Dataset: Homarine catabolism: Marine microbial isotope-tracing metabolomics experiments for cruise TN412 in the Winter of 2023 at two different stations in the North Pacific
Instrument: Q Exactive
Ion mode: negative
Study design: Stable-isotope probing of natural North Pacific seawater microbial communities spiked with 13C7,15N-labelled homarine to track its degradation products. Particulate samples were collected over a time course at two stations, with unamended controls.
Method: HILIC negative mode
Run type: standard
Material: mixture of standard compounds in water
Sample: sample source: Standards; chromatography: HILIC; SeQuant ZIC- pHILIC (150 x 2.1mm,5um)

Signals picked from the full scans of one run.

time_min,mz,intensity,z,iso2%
8.89,132.056,8.4e5,-,-
8.92,61.987,2.3e6,-,-
9.00,132.056,1.2e6,-,-
9.00,120.056,6.3e5,-,-
9.00,131.035,5.0e5,-,-
9.01,61.987,2.5e6,-,-
9.03,61.017,4.0e5,-,-
9.12,138.022,5.0e6,1,5
9.12,83.024,2.0e6,1,-
9.12,65.013,9.9e5,-,-
9.12,92.024,9.4e5,-,-
9.12,68.013,6.9e5,-,-
9.12,66.008,4.3e5,-,-
9.14,78.918,4.2e5,-,-
9.15,107.036,7.7e5,-,-
9.15,80.916,4.5e5,-,-
9.18,61.017,4.1e5,-,-
9.21,61.987,2.2e6,-,-
9.26,74.993,5.7e5,-,-
9.29,76.969,5.1e5,-,-
9.41,155.001,1.3e7,1,4
9.41,94.979,3.7e6,-,-
9.43,74.993,5.5e5,-,-
9.55,293.114,2.4e6,1,2
9.56,107.035,2.6e6,-,-
9.56,121.051,9.4e5,-,-
9.56,133.051,5.4e5,-,-
9.56,61.017,4.4e5,-,-
9.64,182.012,3.9e5,-,-
9.75,282.084,1.8e6,1,-
10.01,256.059,6.2e5,1,38
10.05,83.024,1.7e6,1,-
10.05,82.029,5.4e5,-,-
10.08,91.029,1.1e6,1,-
10.08,65.013,1.0e6,-,-
10.08,105.045,6.0e5,-,-
10.08,107.043,3.6e5,-,-
10.11,141.066,2.2e6,1,-
10.14,154.017,6.1e6,1,-
10.17,107.035,5.1e6,1,-
10.17,61.987,3.6e6,-,-
10.17,132.056,2.1e6,1,-
10.17,121.051,1.8e6,-,-
10.17,145.051,1.5e6,1,-
10.17,66.008,1.1e6,-,-
10.17,148.051,9.3e5,-,-
10.17,131.035,8.2e5,-,-
10.17,136.051,8.0e5,-,-
10.17,163.062,7.7e5,-,-
10.17,90.970,7.1e5,-,-
10.17,120.056,6.6e5,-,-
10.17,134.035,6.5e5,-,-
10.17,133.051,6.4e5,-,-
10.17,122.035,6.0e5,-,-
10.17,157.051,5.7e5,-,-
10.17,171.067,5.6e5,-,-
10.17,159.067,4.8e5,-,-
10.17,150.066,4.7e5,-,-
10.17,147.067,4.5e5,-,-
10.17,95.024,4.5e5,-,-
10.17,108.019,4.4e5,-,-
10.17,175.062,3.8e5,-,-
10.17,124.051,3.6e5,-,-
10.22,61.017,3.8e5,-,-
10.26,61.001,4.1e5,-,-
10.32,455.098,5.9e5,1,-
10.32,784.150,3.9e5,-,-
10.34,61.987,1.9e6,-,-
10.41,91.029,1.1e6,-,-
10.46,253.093,2.0e6,1,-
10.48,61.017,4.3e5,-,-
10.51,61.987,1.9e6,-,-
10.52,76.969,4.8e5,-,-
10.57,135.029,4.8e6,1,-
10.78,142.050,6.5e5,1,-
10.80,160.061,2.9e6,1,-
10.80,239.115,1.6e6,1,-
10.81,61.987,1.8e6,-,-
10.84,181.071,4.1e6,1,1
10.89,61.987,2.1e6,-,-
10.89,91.029,8.3e5,-,-
10.90,80.964,4.9e5,-,-
11.02,61.987,1.8e6,-,-
11.02,90.970,6.1e5,-,-
11.09,76.969,5.4e5,-,-
11.10,90.970,6.5e5,-,-
11.24,61.001,4.1e5,-,-
11.27,124.006,8.0e6,1,4
11.27,90.970,6.4e5,-,-
11.30,61.017,3.9e5,-,-
11.32,107.035,6.6e5,-,-
11.35,132.056,5.5e5,-,-
11.44,107.035,1.4e6,-,-
11.44,91.029,9.9e5,-,-
11.44,132.056,9.2e5,-,-
11.44,90.970,7.6e5,-,-
11.44,92.024,5.3e5,-,-
11.44,76.969,5.2e5,-,-
11.44,121.051,4.6e5,-,-
11.44,148.051,4.1e5,1,-
11.44,133.051,3.7e5,-,-
11.47,61.987,1.6e6,-,-
11.56,61.987,1.6e6,-,-
11.56,139.960,9.0e5,-,-
11.61,125.017,5.4e5,-,-
11.62,91.029,8.7e5,-,-
11.70,195.051,1.7e6,1,-
11.83,61.017,4.5e5,-,-
11.87,90.970,8.0e5,-,-
11.89,61.001,3.9e5,-,-
12.05,61.987,1.5e6,-,-
12.06,154.017,3.4e6,1,-
12.06,76.969,5.1e5,-,-
12.14,146.045,5.6e5,1,-
12.16,90.970,8.5e5,-,-
12.16,662.103,7.4e5,1,6
12.17,61.987,1.5e6,-,-
12.19,105.045,4.6e5,-,-
12.23,61.987,1.6e6,-,-
12.23,346.056,6.5e5,1,-
12.25,107.035,1.5e6,-,-
12.25,225.099,1.1e6,-,-
12.25,92.024,5.5e5,-,-
12.33,90.970,9.6e5,-,-
12.36,132.056,9.0e5,-,-
12.36,92.024,4.8e5,-,-
12.36,61.017,4.3e5,-,-
12.36,131.035,4.2e5,-,-
12.37,188.056,4.6e6,1,1
12.46,152.001,4.7e5,-,-
12.46,80.964,4.1e5,-,-
12.51,61.017,3.7e5,-,-
12.53,138.022,2.4e6,-,-
12.60,132.056,7.3e5,-,-
12.62,61.987,1.5e6,-,-
12.73,61.987,1.3e6,-,-
12.73,160.061,8.6e5,-,-
12.85,132.056,9.5e5,-,-
12.85,61.017,3.7e5,-,-
12.91,156.029,1.1e6,-,-
13.03,341.109,1.1e6,1,4
13.05,132.983,5.0e5,-,-
13.10,129.018,2.4e6,1,-
13.10,85.028,1.3e6,1,-
13.13,61.987,1.2e6,-,-
13.13,171.006,6.2e5,-,-
13.14,61.017,3.9e5,-,-
13.19,606.075,7.0e5,-,-
13.33,167.996,1.6e6,1,5
13.37,91.029,1.1e6,-,-
13.37,136.051,4.6e5,-,-
13.39,81.045,4.6e5,-,-
13.40,61.987,1.2e6,-,-
13.51,61.987,1.1e6,-,-
13.57,61.987,1.1e6,-,-
13.73,61.987,1.1e6,-,-
13.81,243.018,1.4e6,1,-
13.81,259.023,5.2e5,1,-
13.84,61.987,1.1e6,-,-
13.88,92.024,7.2e5,1,-
13.88,68.013,6.4e5,-,-
13.93,61.987,1.1e6,-,-
14.01,132.983,5.4e5,-,-
14.18,66.008,3.8e5,-,-
14.19,565.048,8.6e5,1,-
14.39,61.017,3.6e5,-,-
14.41,61.987,1.1e6,-,-
14.42,61.001,3.7e5,-,-
14.49,61.987,1.1e6,-,-
14.52,362.051,3.7e5,1,-
14.56,259.023,4.7e5,-,-
14.62,186.947,6.0e6,1,35
14.62,150.970,2.3e6,1,5
14.64,61.987,1.0e6,-,-
14.76,107.035,3.0e6,1,-
14.76,61.987,1.8e6,-,-
14.76,132.056,1.6e6,1,-
14.76,90.970,1.3e6,-,-
14.76,121.051,9.4e5,-,-
14.76,145.051,8.8e5,1,-
14.76,148.051,7.4e5,1,-
14.76,120.056,7.2e5,-,-
14.76,163.062,6.8e5,-,-
14.76,136.051,6.7e5,1,-
14.76,131.035,6.5e5,-,-
14.76,122.035,6.4e5,-,-
14.76,133.051,5.2e5,-,-
14.76,171.067,5.1e5,1,-
14.76,157.051,4.4e5,-,-
14.76,90.009,4.0e5,-,-
14.76,159.067,3.6e5,-,-
14.78,91.029,1.3e6,-,-
14.78,92.024,7.2e5,1,-
14.78,66.009,5.5e5,-,-
14.78,105.045,5.5e5,-,-
14.78,95.024,3.7e5,-,-
14.87,132.983,5.8e5,-,-
15.09,61.017,4.2e5,-,-
15.12,121.051,4.3e5,-,-
15.15,94.980,3.1e6,-,-
15.17,138.970,3.2e6,1,6
15.20,122.035,4.3e5,-,-
15.22,65.013,9.7e5,-,-
15.22,66.008,3.8e5,-,-
15.23,96.959,5.0e6,-,-
15.23,136.939,3.9e5,-,-
15.26,132.056,9.2e5,-,-
15.31,61.987,1.1e6,-,-
15.56,61.987,1.1e6,-,-
15.57,132.983,5.5e5,-,-
15.74,132.056,7.6e5,-,-
15.77,61.987,1.1e6,-,-
15.91,94.979,9.6e5,-,-
15.93,61.017,3.6e5,-,-
15.96,61.987,1.0e6,-,-
16.04,94.979,8.8e5,-,-
16.04,120.056,5.8e5,1,-
16.08,61.987,9.5e5,-,-
16.19,61.987,9.9e5,-,-
16.24,61.017,3.9e5,-,-
16.25,107.035,1.8e6,-,-
16.25,92.024,6.8e5,1,-
16.25,66.009,5.1e5,-,-
16.25,121.051,4.6e5,-,-
16.27,61.987,9.5e5,-,-
16.27,122.035,4.6e5,-,-
16.39,132.056,9.8e5,-,-
16.39,92.024,8.1e5,-,-
16.41,94.979,8.0e5,-,-
16.42,61.000,4.1e5,-,-
16.58,61.017,4.2e5,-,-
16.72,61.987,9.2e5,-,-
16.84,61.987,1.2e6,-,-
16.85,132.983,6.7e5,-,-
17.04,68.013,7.1e5,-,-
17.22,116.927,1.5e6,-,-
17.26,132.983,6.5e5,-,-
17.30,61.017,4.2e5,-,-
17.30,76.990,4.0e5,-,-
17.33,94.979,7.0e5,-,-
17.43,61.987,8.8e5,-,-
17.61,61.987,8.5e5,-,-
17.63,94.979,7.5e5,-,-
17.67,61.987,8.3e5,-,-
17.70,120.056,6.6e5,-,-
17.80,61.987,8.1e5,-,-
17.86,135.944,4.1e5,-,-
17.86,112.936,3.8e5,-,-
17.90,112.936,3.8e5,-,-
18.17,61.987,8.7e5,-,-
18.20,122.035,6.1e5,-,-
18.20,76.987,4.9e5,-,-
18.26,81.045,5.6e5,-,-
18.28,105.045,7.5e5,-,-
18.29,132.056,1.5e6,-,-
18.29,120.056,8.4e5,-,-
18.29,171.067,4.7e5,-,-
18.34,107.035,2.6e6,-,-
18.34,122.035,7.7e5,-,-
18.34,82.029,7.2e5,1,-
18.34,107.024,4.5e5,-,-
18.45,61.987,8.2e5,-,-
18.48,134.035,6.2e5,-,-
18.52,61.987,9.2e5,-,-
18.60,120.056,6.3e5,-,-
18.60,116.927,5.6e5,-,-
18.62,90.970,1.4e6,-,-
18.63,61.001,4.0e5,-,-
18.79,105.045,7.2e5,-,-
18.79,120.056,7.2e5,-,-
18.79,107.043,4.6e5,-,-
18.80,82.029,7.6e5,-,-
18.80,124.051,4.2e5,-,-
18.82,136.051,8.1e5,-,-
18.83,92.024,1.1e6,-,-
18.83,122.035,8.0e5,-,-
18.83,90.009,5.7e5,-,-
18.83,108.019,3.9e5,-,-
18.85,76.987,4.4e5,-,-
18.88,61.987,8.2e5,-,-
18.99,116.927,6.2e5,-,-
18.99,61.017,3.8e5,-,-
19.03,158.925,4.9e5,-,-
19.05,238.892,1.5e6,-,-
19.05,122.035,5.2e5,1,-
19.09,118.941,5.9e5,-,-
19.14,122.035,7.4e5,-,-
19.22,136.051,7.9e5,-,-
19.22,121.051,6.0e5,-,-
19.25,116.927,5.6e5,-,-
19.34,132.983,6.7e5,-,-
19.36,66.009,7.2e5,-,-
19.36,110.035,5.4e5,-,-
19.39,61.987,7.6e5,-,-
19.42,116.927,6.2e5,-,-
19.43,90.970,1.6e6,-,-
19.48,116.927,5.4e5,-,-
19.51,61.987,7.7e5,-,-
19.62,61.987,7.1e5,-,-
19.64,61.017,5.8e5,-,-
19.76,116.927,4.7e5,-,-
19.79,105.045,6.5e5,-,-
19.79,90.009,5.6e5,-,-
19.79,61.001,3.7e5,-,-
19.81,61.987,7.7e5,-,-
19.84,124.051,3.7e5,-,-
19.88,145.051,8.8e5,-,-
19.88,136.051,8.4e5,-,-
19.88,121.051,5.8e5,-,-
19.88,86.024,4.3e5,-,-
19.88,159.067,4.3e5,-,-
19.88,108.019,4.3e5,-,-
19.91,157.051,4.0e5,-,-
19.94,61.017,4.5e5,-,-
19.94,61.001,4.0e5,-,-
19.98,111.055,3.7e5,-,-
19.99,92.024,9.6e5,-,-
19.99,105.045,7.2e5,-,-
19.99,120.056,7.0e5,-,-
19.99,133.051,4.6e5,-,-
19.99,175.062,3.8e5,-,-
20.01,65.013,1.5e6,-,-
20.01,136.051,8.0e5,-,-
20.01,122.035,7.6e5,-,-
20.01,131.035,6.1e5,-,-
20.01,121.051,5.9e5,-,-
20.01,95.024,5.2e5,-,-
20.01,93.008,4.8e5,-,-
20.01,124.051,4.3e5,-,-
20.08,61.017,3.9e5,-,-
20.24,61.987,6.6e5,-,-
20.30,61.987,7.0e5,-,-
20.34,116.927,4.1e5,-,-
20.48,61.987,7.0e5,-,-
20.49,132.983,5.6e5,-,-
20.49,61.017,3.7e5,-,-
20.60,136.051,6.2e5,-,-
20.66,122.035,6.4e5,-,-
20.68,76.987,4.6e5,-,-
20.74,61.987,7.6e5,-,-
20.85,76.987,4.1e5,-,-
20.92,122.035,6.0e5,-,-
21.02,61.987,6.5e5,-,-
21.02,76.990,3.8e5,-,-
21.20,132.983,6.3e5,-,-
21.23,92.025,5.0e5,-,-
21.30,92.024,1.0e6,-,-
21.30,82.029,9.0e5,1,-
21.30,136.051,8.6e5,-,-
21.30,66.009,7.1e5,-,-
21.30,120.056,5.7e5,-,-
21.30,107.024,5.6e5,-,-
21.30,76.987,5.4e5,-,-
21.30,110.035,5.2e5,-,-
21.30,124.051,4.3e5,-,-
21.31,135.944,5.0e5,-,-
21.36,61.017,3.7e5,-,-
21.40,61.987,6.7e5,-,-
21.40,76.990,3.8e5,-,-
21.45,134.035,7.0e5,1,-
21.45,105.045,6.7e5,-,-
21.45,121.051,5.9e5,-,-
21.54,82.029,7.7e5,-,-
21.56,90.009,5.7e5,-,-
21.59,61.987,8.7e5,-,-
21.76,61.017,4.1e5,-,-
22.04,76.987,6.7e5,-,-
22.04,131.035,5.4e5,-,-
22.07,132.056,9.9e5,-,-
22.07,92.024,9.5e5,1,-
22.07,122.035,8.7e5,-,-
22.09,136.051,7.3e5,-,-
22.13,61.987,6.8e5,-,-
22.29,82.029,7.0e5,-,-
22.32,132.056,1.0e6,-,-
22.32,120.056,6.8e5,-,-
22.32,107.024,5.2e5,-,-
22.44,82.029,7.0e5,-,-
22.47,61.987,6.7e5,-,-
22.52,94.979,4.6e5,-,-
22.55,136.051,6.8e5,-,-
22.60,65.013,1.3e6,1,-
22.60,76.987,7.2e5,-,-
22.61,61.017,6.1e5,-,-
22.73,61.987,1.0e6,-,-
22.89,132.983,6.9e5,-,-
22.90,76.990,4.1e5,-,-
22.92,136.051,5.0e5,-,-
22.95,75.993,4.0e5,-,-
22.97,61.987,5.5e5,-,-
23.00,136.051,8.1e5,-,-
23.01,76.990,4.7e5,-,-
23.09,65.013,1.1e6,-,-
23.14,61.987,5.0e5,-,-
23.15,61.987,7.9e5,-,-
23.23,76.990,5.3e5,-,-
23.28,132.983,8.1e5,-,-
23.29,107.024,6.6e5,-,-
23.31,61.995,3.7e6,-,-
23.38,65.013,1.3e6,-,-
